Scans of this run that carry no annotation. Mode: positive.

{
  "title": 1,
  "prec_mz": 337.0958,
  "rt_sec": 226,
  "peak_list": [[109.1021, 57], [126.0936, 65], [133.0855, 50], [234.2677, 59], [246.1308, 50], [250.0822, 72], [261.0187, 70], [264.2103, 50], [290.8949, 48], [291.9012, 50], [292.1466, 46], [310.0154, 100], [312.9079, 48], [319.9412, 52], [328.1516, 48], [329.3472, 52], [331.2084, 48], [332.9074, 52]]
}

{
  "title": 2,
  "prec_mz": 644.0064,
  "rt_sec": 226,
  "peak_list": [[172.9433, 6], [319.2483, 6], [363.3882, 6], [385.0562, 7], [391.0344, 6], [410.9058, 6], [458.3720, 14], [476.8328, 6], [482.1328, 6], [488.3983, 8], [509.2165, 10], [515.3876, 6], [525.3694, 9], [586.9744, 11], [602.0245, 11], [622.0291, 7], [627.1873, 7], [644.0090, 100]]
}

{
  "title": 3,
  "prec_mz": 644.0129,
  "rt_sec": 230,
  "peak_list": [[136.9231, 8], [187.9926, 11], [197.0970, 8], [199.1230, 9], [338.0947, 9], [367.9704, 10], [407.3999, 10], [418.0195, 9], [430.1893, 8], [445.2972, 7], [457.8408, 10], [499.3951, 9], [548.0980, 8], [560.0210, 8], [587.7477, 8], [604.0489, 8], [636.5709, 8], [644.0110, 100]]
}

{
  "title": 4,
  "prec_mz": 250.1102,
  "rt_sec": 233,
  "peak_list": [[116.9497, 9], [120.0789, 25], [126.8900, 8], [136.0077, 9], [150.0585, 8], [163.0198, 10], [164.0890, 12], [178.0611, 10], [182.0489, 26], [193.0836, 8], [194.0460, 10], [198.0741, 9], [214.9377, 9], [215.0597, 14], [222.0248, 13], [224.9348, 12], [234.8900, 9], [250.1086, 100]]
}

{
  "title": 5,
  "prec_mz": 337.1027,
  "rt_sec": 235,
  "peak_list": [[148.0546, 6], [156.0323, 4], [177.0170, 4], [185.0835, 5], [194.1181, 4], [199.0133, 4], [233.9874, 5], [238.9436, 5], [258.1487, 4], [267.0400, 4], [282.9271, 8], [306.8989, 3], [310.8102, 5], [313.2027, 5], [319.1744, 4], [328.0232, 4], [335.2216, 5], [337.1036, 100]]
}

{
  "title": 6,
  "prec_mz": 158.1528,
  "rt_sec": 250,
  "peak_list": [[102.0924, 21], [115.9805, 5], [125.0027, 18], [146.9630, 5], [158.1510, 100]]
}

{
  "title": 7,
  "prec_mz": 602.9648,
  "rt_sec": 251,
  "peak_list": [[87.0458, 23], [89.0608, 100], [102.0695, 34], [124.0812, 26], [133.0849, 84], [144.0764, 22], [146.0928, 35], [155.1011, 22], [161.0650, 14], [166.0889, 14], [177.1096, 50], [199.1198, 41], [210.1176, 26], [221.1369, 28], [237.1308, 16], [243.1505, 14], [299.1395, 25], [463.2293, 14]]
}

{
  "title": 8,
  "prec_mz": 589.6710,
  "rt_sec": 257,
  "peak_list": [[87.0457, 25], [89.0613, 100], [102.0680, 26], [124.0826, 23], [133.0861, 91], [144.0767, 21], [146.0915, 20], [155.0978, 19], [166.0885, 50], [168.1036, 16], [177.1106, 62], [188.1026, 19], [199.1230, 23], [210.1145, 20], [221.1326, 31], [232.1224, 17], [254.1398, 23], [277.0956, 14]]
}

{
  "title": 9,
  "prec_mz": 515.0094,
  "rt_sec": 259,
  "peak_list": [[80.0565, 42], [87.0464, 16], [89.0618, 76], [90.0638, 11], [102.0716, 19], [117.0925, 11], [124.0798, 65], [131.0756, 12], [133.0853, 100], [134.0868, 12], [143.0672, 12], [146.0925, 43], [155.0963, 12], [177.1115, 70], [199.1245, 18], [218.2099, 13], [221.1351, 12], [485.9323, 12]]
}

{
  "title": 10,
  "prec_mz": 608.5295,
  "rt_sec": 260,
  "peak_list": [[80.0568, 22], [87.0456, 18], [89.0610, 82], [102.0687, 25], [117.0901, 9], [124.0816, 49], [133.0858, 100], [134.0886, 8], [146.0932, 35], [155.0977, 28], [166.0897, 8], [168.1070, 18], [177.1106, 66], [188.1016, 12], [190.1175, 10], [199.1229, 22], [221.1374, 30], [243.1460, 10]]
}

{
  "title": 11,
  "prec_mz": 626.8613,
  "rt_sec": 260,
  "peak_list": [[80.0567, 20], [89.0615, 78], [102.0677, 14], [124.0806, 42], [133.0851, 100], [144.0746, 31], [146.0941, 25], [155.0981, 16], [166.0889, 19], [177.1103, 51], [188.1036, 15], [210.1138, 25], [221.1355, 21], [254.1430, 14], [381.3136, 15], [399.3220, 26], [623.0321, 30], [624.0328, 25]]
}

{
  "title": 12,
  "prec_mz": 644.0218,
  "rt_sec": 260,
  "peak_list": [[87.0454, 15], [89.0618, 52], [124.0826, 25], [133.0848, 58], [144.0763, 28], [166.0865, 25], [177.1124, 100], [188.1000, 33], [210.1136, 21], [221.1320, 22], [232.1255, 18], [254.1427, 18], [265.1442, 24], [276.1602, 18], [635.3553, 19], [641.7003, 15], [641.8678, 29], [642.3634, 28]]
}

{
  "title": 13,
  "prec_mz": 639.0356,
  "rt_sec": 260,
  "peak_list": [[80.0569, 20], [87.0457, 20], [89.0618, 44], [102.0688, 28], [124.0797, 32], [133.0857, 100], [146.0933, 16], [166.0910, 29], [168.1060, 29], [177.1100, 78], [190.1201, 28], [210.1155, 17], [221.1143, 13], [221.1339, 24], [232.1275, 17], [254.1374, 15], [265.1658, 17], [635.5307, 18]]
}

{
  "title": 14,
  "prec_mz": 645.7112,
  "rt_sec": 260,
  "peak_list": [[80.0558, 19], [89.0615, 100], [124.0811, 46], [133.0866, 54], [144.0755, 25], [146.0957, 21], [166.0865, 37], [177.1093, 67], [188.1004, 41], [199.0908, 15], [210.1179, 27], [221.1362, 26], [232.1279, 17], [243.1467, 21], [294.8237, 16], [642.6825, 16], [643.0383, 29], [644.0150, 20]]
}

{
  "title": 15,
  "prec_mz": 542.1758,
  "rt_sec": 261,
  "peak_list": [[80.0559, 21], [89.0605, 56], [102.0681, 47], [117.0891, 12], [124.0807, 64], [133.0855, 100], [134.0888, 9], [146.0930, 27], [155.0981, 17], [166.0827, 9], [168.1050, 32], [175.0904, 16], [177.1114, 49], [188.1032, 13], [199.1241, 11], [210.1148, 27], [221.1402, 19], [232.1278, 9]]
}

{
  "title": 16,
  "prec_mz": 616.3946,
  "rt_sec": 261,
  "peak_list": [[80.0569, 20], [87.0450, 17], [89.0615, 49], [102.0699, 38], [124.0804, 59], [133.0855, 100], [146.0932, 45], [155.1001, 14], [177.1110, 36], [212.9133, 17], [221.1332, 15], [243.9398, 15], [245.9367, 19], [247.9294, 16], [265.1641, 14], [274.9278, 15], [287.9440, 19], [540.0040, 24]]
}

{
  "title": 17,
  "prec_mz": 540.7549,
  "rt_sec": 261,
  "peak_list": [[80.0568, 83], [89.0611, 100], [102.0688, 55], [124.0804, 41], [133.0852, 97], [144.0740, 12], [146.0925, 25], [155.0952, 11], [177.1073, 31], [178.1122, 11], [188.1010, 12], [189.7698, 16], [199.1254, 14], [215.1132, 11], [221.1386, 27], [222.1369, 11], [229.1330, 11], [232.1284, 13]]
}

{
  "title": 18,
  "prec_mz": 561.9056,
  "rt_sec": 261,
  "peak_list": [[80.0566, 33], [87.0453, 10], [89.0611, 71], [102.0685, 39], [117.0880, 11], [124.0819, 28], [133.0854, 100], [144.0780, 15], [146.0924, 35], [155.0977, 14], [164.1009, 14], [166.0913, 27], [168.1046, 21], [177.1095, 31], [188.1012, 25], [199.1246, 10], [221.1369, 34], [271.1280, 12]]
}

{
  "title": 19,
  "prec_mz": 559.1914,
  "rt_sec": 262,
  "peak_list": [[80.0586, 35], [87.0441, 13], [89.0613, 100], [102.0686, 57], [124.0805, 54], [133.0840, 90], [146.0928, 35], [155.0989, 17], [164.1025, 12], [168.1061, 15], [175.0931, 10], [177.1101, 67], [188.1038, 14], [190.1180, 14], [199.1243, 31], [221.1391, 21], [232.1371, 12], [243.1512, 16]]
}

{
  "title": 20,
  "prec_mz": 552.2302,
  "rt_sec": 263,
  "peak_list": [[89.0613, 54], [102.0673, 13], [124.0814, 26], [133.0860, 55], [146.0944, 22], [168.1049, 12], [177.1119, 34], [199.1230, 22], [221.1346, 15], [243.1568, 14], [395.2270, 9], [413.2335, 41], [431.2419, 15], [493.1997, 17], [511.2042, 35], [529.2130, 100], [530.2195, 25], [531.2204, 11]]
}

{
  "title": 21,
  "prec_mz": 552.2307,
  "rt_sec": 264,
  "peak_list": [[89.0598, 8], [102.0706, 16], [133.0831, 10], [146.0953, 9], [177.1145, 22], [201.1663, 8], [395.2257, 19], [413.2325, 29], [414.2393, 10], [431.2547, 11], [493.1899, 14], [495.2009, 9], [511.2034, 31], [512.2093, 9], [529.2125, 100], [530.2137, 19], [531.2255, 8], [552.2296, 8]]
}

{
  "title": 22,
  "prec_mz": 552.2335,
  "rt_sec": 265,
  "peak_list": [[89.0609, 6], [124.0833, 10], [133.0869, 9], [146.0926, 7], [351.8417, 5], [395.2187, 24], [396.2276, 8], [413.2352, 31], [414.2348, 9], [431.2421, 15], [449.2559, 5], [493.1899, 23], [511.2029, 22], [512.2044, 14], [529.1574, 7], [529.2140, 100], [530.2208, 28], [531.2268, 16]]
}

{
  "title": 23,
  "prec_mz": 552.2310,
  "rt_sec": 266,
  "peak_list": [[87.0459, 12], [89.0616, 16], [102.0699, 7], [177.1097, 10], [268.0904, 6], [269.0980, 7], [331.1571, 7], [395.2258, 29], [413.2360, 46], [415.2376, 6], [431.2467, 12], [493.1926, 21], [494.2098, 8], [511.2050, 26], [512.2032, 17], [529.2136, 100], [530.2161, 20], [531.2235, 16]]
}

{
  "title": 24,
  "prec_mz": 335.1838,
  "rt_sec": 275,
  "peak_list": [[136.0629, 65], [160.9956, 62], [167.0023, 62], [179.9959, 56], [180.0942, 62], [216.0513, 82], [237.0860, 100], [242.0643, 59], [265.0358, 68], [275.1162, 91], [287.1361, 62], [296.9205, 79], [308.1464, 76], [318.1051, 65], [331.9213, 62], [332.9494, 68], [333.1830, 74], [333.2994, 68]]
}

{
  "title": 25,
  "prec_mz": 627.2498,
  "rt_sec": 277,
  "peak_list": [[139.0237, 9], [222.0460, 12], [227.9182, 9], [240.0551, 14], [327.0880, 12], [345.1123, 13], [363.1262, 21], [448.1422, 10], [477.9987, 14], [502.8803, 8], [506.2093, 9], [542.0054, 12], [585.2333, 8], [623.0352, 9], [624.0317, 100], [625.0374, 17], [625.0613, 16], [627.2449, 60]]
}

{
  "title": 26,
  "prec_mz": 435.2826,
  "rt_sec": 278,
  "peak_list": [[121.0388, 17], [139.0495, 30], [139.1079, 15], [226.0116, 6], [230.9274, 6], [241.1568, 7], [254.1791, 5], [317.1471, 6], [331.2114, 7], [334.0974, 6], [346.6972, 5], [351.1477, 5], [355.2698, 8], [362.0207, 5], [396.8956, 7], [399.3265, 9], [433.0075, 7], [435.2876, 100]]
}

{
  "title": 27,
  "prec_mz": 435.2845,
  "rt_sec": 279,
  "peak_list": [[97.1042, 6], [107.0895, 4], [139.0524, 26], [140.0509, 4], [169.1263, 4], [282.0279, 4], [326.8516, 4], [334.8042, 3], [356.2991, 4], [357.1113, 3], [382.0334, 4], [382.3138, 6], [384.2639, 3], [397.6684, 3], [398.2397, 4], [399.3188, 9], [418.2771, 4], [435.2854, 100]]
}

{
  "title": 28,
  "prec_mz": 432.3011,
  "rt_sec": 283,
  "peak_list": [[89.0599, 11], [135.1194, 10], [136.0616, 100], [137.0461, 9], [139.1118, 11], [154.0224, 11], [171.0237, 9], [175.1419, 10], [195.0720, 9], [227.1920, 10], [236.2441, 11], [254.9992, 11], [290.0820, 9], [341.2820, 11], [357.0333, 10], [371.0930, 11], [390.0959, 10], [410.3146, 11]]
}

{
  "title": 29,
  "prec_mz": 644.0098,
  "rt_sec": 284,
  "peak_list": [[81.0337, 7], [101.0756, 9], [118.9923, 7], [149.0116, 7], [159.0918, 8], [175.1483, 7], [211.9702, 8], [235.9843, 8], [258.9464, 7], [299.1287, 7], [325.0737, 9], [343.0497, 7], [485.4585, 9], [512.5273, 7], [542.9033, 9], [571.7079, 8], [598.2673, 12], [644.0161, 100]]
}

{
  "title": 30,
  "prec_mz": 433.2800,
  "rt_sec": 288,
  "peak_list": [[81.0717, 8], [95.0870, 15], [99.9912, 7], [137.0446, 87], [222.0023, 9], [240.9324, 8], [254.8788, 7], [272.9624, 11], [297.1335, 13], [303.1238, 7], [315.9785, 8], [374.7633, 12], [382.0168, 11], [395.9309, 8], [406.1467, 8], [414.1632, 7], [415.2718, 49], [433.2791, 100]]
}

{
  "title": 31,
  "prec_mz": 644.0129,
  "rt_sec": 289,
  "peak_list": [[80.0592, 7], [109.0994, 9], [162.9270, 14], [219.0226, 11], [256.9091, 7], [318.0535, 8], [349.1925, 9], [357.8982, 7], [363.1105, 7], [434.9838, 9], [435.1586, 7], [493.0252, 7], [499.0289, 8], [539.4022, 9], [541.5948, 11], [559.7590, 7], [641.9421, 7], [644.0120, 100]]
}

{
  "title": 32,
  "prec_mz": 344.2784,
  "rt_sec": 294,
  "peak_list": [[84.0315, 5], [85.0098, 4], [85.0298, 38], [86.0339, 7], [125.1062, 4], [135.1149, 4], [144.1017, 6], [149.0768, 3], [156.0053, 4], [169.0595, 6], [193.0414, 4], [275.1078, 5], [285.1984, 17], [286.2134, 5], [294.9563, 4], [326.2660, 5], [342.2549, 12], [344.2746, 100]]
}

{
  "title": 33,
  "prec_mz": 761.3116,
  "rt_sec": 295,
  "peak_list": [[140.0642, 12], [209.0591, 9], [225.1077, 12], [240.1274, 12], [241.1337, 16], [297.1230, 11], [299.1376, 100], [300.1467, 25], [465.2585, 10], [475.1788, 81], [476.1724, 29], [567.3078, 12], [616.9825, 12], [702.2657, 13], [707.9467, 10], [752.5175, 12], [755.0492, 10], [761.3005, 19]]
}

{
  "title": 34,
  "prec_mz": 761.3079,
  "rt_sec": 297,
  "peak_list": [[117.0940, 7], [190.0889, 7], [219.0256, 7], [241.1255, 7], [299.0509, 12], [299.0929, 9], [299.1350, 100], [300.1421, 22], [309.6919, 7], [475.1161, 13], [475.1702, 85], [476.1767, 19], [478.5822, 9], [482.7480, 7], [539.5238, 8], [583.2584, 16], [671.5446, 7], [739.8293, 7]]
}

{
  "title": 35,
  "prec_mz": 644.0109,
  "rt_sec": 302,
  "peak_list": [[99.0461, 10], [184.0763, 10], [207.0030, 14], [237.9259, 11], [289.1628, 8], [304.9224, 10], [311.0557, 9], [313.2794, 9], [334.9566, 8], [364.9831, 8], [368.1046, 8], [391.7148, 11], [424.4167, 9], [438.5276, 11], [450.0356, 9], [472.1901, 8], [515.0106, 9], [644.0135, 100]]
}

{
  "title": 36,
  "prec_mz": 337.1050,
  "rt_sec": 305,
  "peak_list": [[83.0886, 5], [162.0502, 6], [175.0265, 6], [203.8379, 4], [204.9342, 5], [217.9453, 9], [220.0269, 7], [229.9512, 8], [250.9261, 12], [261.9846, 6], [274.0653, 8], [277.0968, 5], [280.9459, 5], [291.0753, 9], [314.1984, 5], [315.1435, 9], [331.2180, 7], [337.1008, 100]]
}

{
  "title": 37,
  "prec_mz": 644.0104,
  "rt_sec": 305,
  "peak_list": [[133.0885, 10], [140.1173, 8], [146.0331, 7], [149.0596, 9], [210.1253, 12], [225.0340, 7], [237.9683, 7], [267.0527, 9], [287.9662, 7], [324.9254, 7], [396.9713, 8], [479.4967, 9], [491.2701, 8], [554.0715, 8], [640.9988, 10], [641.3639, 9], [642.2208, 10], [644.0117, 100]]
}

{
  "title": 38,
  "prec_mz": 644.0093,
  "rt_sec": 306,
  "peak_list": [[151.0224, 10], [163.0619, 9], [194.9729, 8], [206.0039, 8], [239.9147, 8], [263.0785, 10], [293.0030, 8], [297.3526, 9], [349.0028, 9], [355.2132, 9], [373.9820, 9], [420.0721, 8], [465.0213, 9], [478.9305, 8], [596.6404, 10], [602.0156, 10], [623.0472, 12], [644.0140, 100]]
}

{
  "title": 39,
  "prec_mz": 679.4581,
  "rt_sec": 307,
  "peak_list": [[266.1017, 2], [339.2203, 2], [378.4559, 3], [411.9696, 2], [491.2868, 3], [498.8725, 2], [561.8865, 2], [563.3186, 4], [573.2542, 2], [574.5393, 3], [590.9736, 3], [609.8861, 3], [615.3336, 3], [631.0032, 3], [673.2964, 2], [675.3117, 2], [677.4429, 2], [679.4590, 100]]
}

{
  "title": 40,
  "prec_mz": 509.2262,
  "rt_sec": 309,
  "peak_list": [[104.1066, 15], [240.0945, 11], [254.0509, 11], [262.1069, 10], [263.0599, 13], [279.0644, 14], [302.2194, 10], [325.2701, 10], [339.2973, 18], [347.1471, 15], [356.0660, 10], [372.2369, 11], [406.6519, 10], [431.9995, 10], [436.4097, 10], [449.0003, 12], [506.2514, 11], [509.2224, 100]]
}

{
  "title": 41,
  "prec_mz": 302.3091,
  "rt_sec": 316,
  "peak_list": [[85.0822, 67], [88.0392, 62], [106.0490, 71], [123.1165, 71], [136.9277, 52], [155.9985, 57], [198.9243, 67], [212.9830, 40], [228.9758, 50], [230.9282, 40], [237.0773, 67], [262.0893, 52], [270.9607, 45], [283.2729, 57], [285.2935, 100], [286.8880, 52]]
}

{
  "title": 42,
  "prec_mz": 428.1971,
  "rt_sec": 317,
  "peak_list": [[159.0003, 2], [167.0173, 3], [177.0069, 6], [178.0542, 2], [191.0399, 5], [219.0002, 2], [228.0515, 4], [254.0645, 7], [263.0544, 6], [279.0350, 4], [300.0765, 2], [309.0433, 3], [313.2695, 4], [315.0065, 2], [347.1705, 9], [422.2643, 2], [423.0833, 3], [428.1979, 100]]
}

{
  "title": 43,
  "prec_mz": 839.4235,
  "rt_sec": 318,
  "peak_list": [[211.0665, 3], [329.0329, 3], [333.2253, 3], [364.2788, 3], [428.2008, 7], [428.6968, 3], [465.1776, 3], [509.1355, 4], [515.3419, 3], [552.5258, 3], [575.0530, 3], [586.2737, 3], [617.3660, 3], [677.3662, 3], [715.6973, 3], [760.1369, 3], [836.9233, 4], [839.4258, 100]]
}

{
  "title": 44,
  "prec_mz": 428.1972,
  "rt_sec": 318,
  "peak_list": [[79.0574, 3], [86.1049, 3], [137.0081, 3], [156.0330, 4], [169.0499, 3], [203.1743, 3], [219.0488, 3], [242.9325, 3], [255.0281, 3], [263.0563, 5], [313.2768, 4], [347.1680, 4], [348.1742, 4], [362.9136, 3], [367.0885, 3], [379.1034, 3], [385.1729, 3], [428.1963, 100]]
}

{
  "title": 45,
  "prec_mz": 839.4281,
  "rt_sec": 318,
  "peak_list": [[135.9676, 6], [189.0006, 6], [195.0005, 6], [249.1109, 6], [314.2267, 7], [365.1000, 9], [384.3108, 6], [421.1348, 7], [428.6974, 6], [470.4991, 8], [472.3130, 6], [509.1423, 7], [527.1701, 6], [585.0357, 6], [642.2573, 7], [647.0378, 8], [830.7195, 6], [839.4299, 100]]
}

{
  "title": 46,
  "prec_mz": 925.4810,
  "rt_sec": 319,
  "peak_list": [[220.0313, 5], [277.7071, 6], [305.0823, 6], [347.0883, 8], [362.1182, 6], [378.3206, 5], [390.0367, 5], [400.3232, 5], [459.3389, 5], [515.2035, 5], [611.2527, 5], [739.1135, 5], [756.0994, 6], [841.9586, 6], [890.7193, 5], [922.0000, 14], [923.0237, 5], [925.4846, 100]]
}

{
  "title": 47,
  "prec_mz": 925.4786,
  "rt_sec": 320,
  "peak_list": [[127.0377, 5], [157.9602, 6], [202.1382, 6], [273.9778, 7], [305.0801, 5], [312.0176, 6], [367.9566, 5], [381.0616, 5], [400.3351, 5], [419.3471, 7], [444.0886, 6], [467.1442, 5], [557.9443, 5], [689.2232, 8], [743.8126, 6], [889.2223, 5], [922.0106, 7], [925.4841, 100]]
}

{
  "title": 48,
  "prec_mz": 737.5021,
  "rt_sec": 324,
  "peak_list": [[143.0874, 3], [184.0719, 4], [271.0791, 3], [279.0194, 3], [363.2234, 3], [377.1500, 3], [428.1670, 3], [428.2010, 7], [455.8149, 3], [457.2393, 2], [487.6706, 2], [516.7676, 3], [540.6358, 3], [559.0750, 2], [561.0905, 3], [574.5835, 2], [664.2932, 2], [737.5026, 100]]
}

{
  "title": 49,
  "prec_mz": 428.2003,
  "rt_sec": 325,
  "peak_list": [[145.0432, 10], [182.0365, 10], [203.0162, 9], [209.0346, 8], [215.1978, 12], [234.0555, 10], [241.0477, 12], [248.9093, 12], [263.0559, 18], [309.0446, 8], [317.1479, 8], [321.0856, 9], [323.1497, 9], [347.6739, 21], [366.0254, 10], [397.0519, 11], [426.3153, 11], [428.1969, 100]]
}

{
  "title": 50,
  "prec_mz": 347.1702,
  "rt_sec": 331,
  "peak_list": [[143.0006, 5], [153.0352, 6], [156.0309, 7], [167.1113, 5], [191.0363, 16], [201.0094, 8], [203.0226, 6], [216.0026, 6], [219.0149, 9], [219.0518, 10], [221.0263, 6], [228.0556, 13], [233.0908, 6], [245.0721, 6], [275.1511, 9], [290.0943, 5], [332.9109, 6], [347.1715, 100]]
}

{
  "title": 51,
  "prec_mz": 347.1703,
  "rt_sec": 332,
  "peak_list": [[152.0536, 12], [156.0365, 19], [167.0582, 8], [180.9839, 7], [182.0278, 8], [192.0453, 7], [219.0503, 7], [228.0490, 9], [261.0211, 8], [266.1617, 13], [275.1511, 17], [279.0340, 14], [284.9828, 8], [291.0861, 9], [306.0380, 9], [314.2870, 10], [332.1997, 8], [347.1701, 100]]
}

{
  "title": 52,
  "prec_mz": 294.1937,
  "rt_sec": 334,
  "peak_list": [[85.1046, 4], [112.0286, 34], [119.0004, 4], [121.0346, 14], [130.9984, 14], [149.0111, 16], [167.0229, 13], [183.1758, 6], [188.9312, 3], [203.1115, 85], [204.1105, 7], [223.0459, 25], [239.1316, 4], [257.1387, 4], [275.1527, 17], [294.1945, 100]]
}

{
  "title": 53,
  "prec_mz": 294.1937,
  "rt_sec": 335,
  "peak_list": [[112.0283, 31], [112.9892, 10], [123.1210, 11], [127.0376, 9], [130.9995, 11], [133.0338, 15], [149.0067, 17], [175.0255, 10], [183.1727, 22], [203.1098, 100], [204.1092, 20], [211.9551, 9], [257.1421, 20], [257.1780, 11], [267.0874, 10], [275.1513, 24], [275.1902, 9], [294.1915, 79]]
}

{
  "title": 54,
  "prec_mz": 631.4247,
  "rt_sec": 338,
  "peak_list": [[109.0281, 7], [136.0652, 6], [207.0021, 6], [210.9649, 6], [232.9215, 6], [239.2501, 6], [243.0902, 7], [304.1668, 7], [318.1862, 6], [335.1882, 52], [336.2033, 11], [353.1502, 7], [353.1985, 100], [354.2016, 16], [359.1713, 6], [436.0659, 7], [505.2437, 6], [631.4334, 20]]
}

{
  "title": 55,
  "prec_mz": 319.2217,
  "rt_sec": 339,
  "peak_list": [[86.0992, 5], [95.0845, 5], [130.0878, 6], [135.1140, 6], [159.9162, 5], [225.2057, 6], [235.1110, 4], [237.2083, 6], [238.1114, 5], [267.0952, 4], [275.1548, 6], [286.1096, 5], [293.1710, 4], [296.0399, 9], [299.2549, 4], [301.1956, 4], [317.2062, 4], [319.2190, 100]]
}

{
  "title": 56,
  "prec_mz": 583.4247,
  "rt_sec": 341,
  "peak_list": [[168.1048, 4], [274.0974, 6], [293.1763, 26], [294.1949, 4], [307.7910, 4], [311.1879, 75], [312.1916, 13], [329.1980, 89], [330.2005, 22], [331.2046, 4], [345.1954, 4], [347.2090, 88], [348.2101, 17], [349.2101, 5], [429.3133, 4], [432.2115, 4], [559.0927, 5], [583.4235, 100]]
}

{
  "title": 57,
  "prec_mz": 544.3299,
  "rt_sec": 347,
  "peak_list": [[104.1051, 12], [124.9979, 8], [143.0829, 5], [168.0386, 5], [184.0286, 6], [184.0719, 100], [195.0072, 10], [258.1072, 6], [366.3675, 7], [376.2101, 5], [391.3173, 6], [415.8188, 5], [432.0465, 5], [461.2148, 9], [483.5776, 5], [484.2790, 8], [493.0112, 5], [526.3350, 7]]
}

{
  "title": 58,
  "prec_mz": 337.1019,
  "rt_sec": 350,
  "peak_list": [[107.0867, 4], [157.1031, 7], [162.9106, 7], [163.0717, 4], [179.0599, 6], [184.8719, 4], [196.0257, 6], [197.0098, 5], [201.1194, 6], [229.1966, 4], [246.0720, 4], [263.1414, 7], [286.0948, 5], [286.9814, 8], [314.2083, 6], [318.1365, 8], [335.2209, 8], [337.1015, 100]]
}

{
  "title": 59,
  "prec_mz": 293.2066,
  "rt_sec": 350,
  "peak_list": [[79.0580, 3], [101.0612, 3], [121.0764, 4], [134.9253, 3], [179.1354, 4], [184.0754, 11], [201.0106, 5], [232.0395, 3], [241.1932, 3], [258.0543, 2], [270.8089, 4], [276.0293, 5], [277.2207, 3], [287.1290, 4], [287.8130, 3], [291.1919, 3], [293.2048, 100]]
}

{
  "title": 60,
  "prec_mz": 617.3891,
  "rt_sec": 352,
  "peak_list": [[212.9148, 29], [243.9395, 27], [245.9347, 86], [246.9171, 47], [247.9326, 23], [267.9383, 23], [287.9465, 42], [289.9397, 27], [331.9512, 61], [351.9551, 42], [393.9653, 31], [413.9768, 46], [455.9878, 27], [475.9896, 57], [477.9888, 55], [540.0058, 100], [558.0153, 59], [617.3836, 68]]
}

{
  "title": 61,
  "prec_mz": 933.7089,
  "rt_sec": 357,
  "peak_list": [[243.0888, 5], [261.1002, 7], [319.1927, 8], [337.2034, 50], [338.2079, 9], [343.2207, 11], [355.2143, 96], [356.2179, 18], [373.2244, 10], [635.4567, 100], [636.4591, 41], [637.4633, 9]]
}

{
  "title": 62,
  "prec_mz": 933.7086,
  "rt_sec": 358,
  "peak_list": [[243.0883, 4], [261.0992, 8], [319.1931, 7], [337.2040, 50], [338.2071, 8], [343.2209, 12], [355.2142, 100], [356.2176, 21], [373.2246, 9], [635.4565, 92], [636.4603, 39], [637.4647, 9]]
}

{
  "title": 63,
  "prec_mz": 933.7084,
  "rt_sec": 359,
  "peak_list": [[243.0890, 4], [261.0991, 8], [319.1929, 7], [337.2039, 47], [338.2074, 8], [343.2211, 10], [355.2142, 97], [356.2174, 18], [373.2241, 10], [635.4572, 100], [636.4600, 40], [637.4636, 10]]
}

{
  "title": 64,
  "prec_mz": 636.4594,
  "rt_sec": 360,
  "peak_list": [[243.0875, 6], [261.0959, 6], [319.1938, 12], [320.1931, 6], [337.2029, 66], [338.2083, 13], [343.2213, 8], [353.1751, 8], [355.2142, 100], [356.2179, 23], [359.2121, 4], [373.2263, 6], [636.4560, 30]]
}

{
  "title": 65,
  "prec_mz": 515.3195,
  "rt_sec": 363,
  "peak_list": [[85.1030, 3], [104.1084, 6], [125.0004, 3], [136.9715, 3], [138.0645, 3], [146.9733, 3], [176.0809, 3], [242.2805, 5], [313.2759, 6], [330.1607, 3], [338.2043, 3], [401.9864, 3], [459.2413, 12], [460.0764, 3], [460.2759, 3], [481.2238, 3], [483.5072, 3], [515.3170, 100]]
}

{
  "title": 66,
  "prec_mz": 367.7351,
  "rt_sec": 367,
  "peak_list": [[104.1076, 13], [136.9289, 18], [167.0434, 20], [184.0726, 66], [228.9747, 32], [257.1452, 16], [258.0375, 13], [268.1443, 17], [275.1509, 95], [276.1586, 17], [276.8528, 15], [276.8900, 16], [277.1547, 100], [286.1615, 46], [293.1583, 34], [297.1649, 30], [303.1505, 22], [331.2104, 14]]
}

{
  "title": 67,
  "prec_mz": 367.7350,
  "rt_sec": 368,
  "peak_list": [[104.1102, 41], [125.0005, 26], [158.0370, 18], [167.0432, 47], [184.0710, 41], [228.9788, 25], [244.0240, 15], [257.1410, 27], [267.8899, 13], [275.1513, 100], [276.1532, 18], [276.8018, 14], [277.1548, 95], [286.1577, 41], [293.1592, 17], [297.1513, 20], [314.0660, 13], [331.2137, 22]]
}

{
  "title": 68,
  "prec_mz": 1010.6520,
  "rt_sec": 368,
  "peak_list": [[104.1072, 13], [459.2465, 33], [460.2518, 9], [515.3192, 24], [518.3217, 100], [519.3265, 26], [762.9817, 4]]
}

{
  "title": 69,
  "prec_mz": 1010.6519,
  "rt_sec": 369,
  "peak_list": [[104.1072, 8], [313.2726, 5], [459.2478, 38], [460.2533, 9], [515.3211, 21], [516.3239, 5], [518.3205, 100], [519.3233, 23], [520.3257, 5]]
}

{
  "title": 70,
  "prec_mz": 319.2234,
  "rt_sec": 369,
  "peak_list": [[102.0926, 3], [105.0375, 3], [139.0730, 2], [153.1238, 3], [167.0461, 3], [171.1186, 2], [189.0476, 3], [214.9379, 3], [246.9955, 3], [257.1400, 4], [275.1483, 10], [278.3360, 3], [293.0841, 2], [293.1627, 3], [314.1498, 4], [316.0258, 2], [317.1991, 3], [319.2222, 100]]
}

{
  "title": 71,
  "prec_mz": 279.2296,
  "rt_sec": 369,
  "peak_list": [[81.0716, 14], [83.0893, 6], [95.0886, 13], [121.0999, 7], [123.1154, 9], [125.1285, 6], [135.1199, 9], [139.1141, 6], [149.0195, 6], [150.0597, 7], [165.1249, 6], [195.1388, 11], [220.1161, 7], [241.1116, 9], [251.2381, 9], [273.1913, 7], [277.2233, 7], [279.2304, 100]]
}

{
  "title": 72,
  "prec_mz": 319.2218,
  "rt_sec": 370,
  "peak_list": [[131.0031, 2], [133.0695, 3], [149.0049, 4], [150.0390, 4], [152.0648, 2], [173.0223, 3], [176.9595, 4], [190.9635, 4], [200.9985, 2], [223.9838, 3], [233.0404, 2], [256.0006, 3], [275.1505, 11], [277.1492, 4], [299.1990, 2], [314.6588, 3], [317.2096, 4], [319.2223, 100]]
}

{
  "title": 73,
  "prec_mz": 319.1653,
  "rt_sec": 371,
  "peak_list": [[95.0873, 20], [150.9711, 26], [157.0643, 24], [167.0424, 21], [169.0384, 29], [173.0123, 20], [175.0065, 17], [184.0711, 18], [198.0200, 18], [198.9221, 18], [223.0995, 17], [228.9721, 15], [247.2149, 39], [254.0063, 17], [280.8709, 24], [312.0272, 28], [317.1607, 21], [319.1646, 100]]
}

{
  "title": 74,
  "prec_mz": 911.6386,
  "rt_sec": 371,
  "peak_list": [[104.1061, 69], [184.0744, 100], [197.9871, 42], [283.0210, 39], [287.1294, 49], [357.1860, 43], [358.1936, 35], [378.8164, 35], [391.1545, 39], [496.3382, 40], [518.2994, 49], [520.3166, 36], [523.2969, 42], [560.2307, 50], [574.3970, 36], [574.6331, 35], [763.5013, 35], [788.1608, 40]]
}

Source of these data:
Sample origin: Homo sapiens
Mass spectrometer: impact
Clinical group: healthy
Time: day 12
Method: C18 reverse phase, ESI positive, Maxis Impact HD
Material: feces
Extract: ethanol-water (9:1)
Dataset: Malawi Legume Study
Accession: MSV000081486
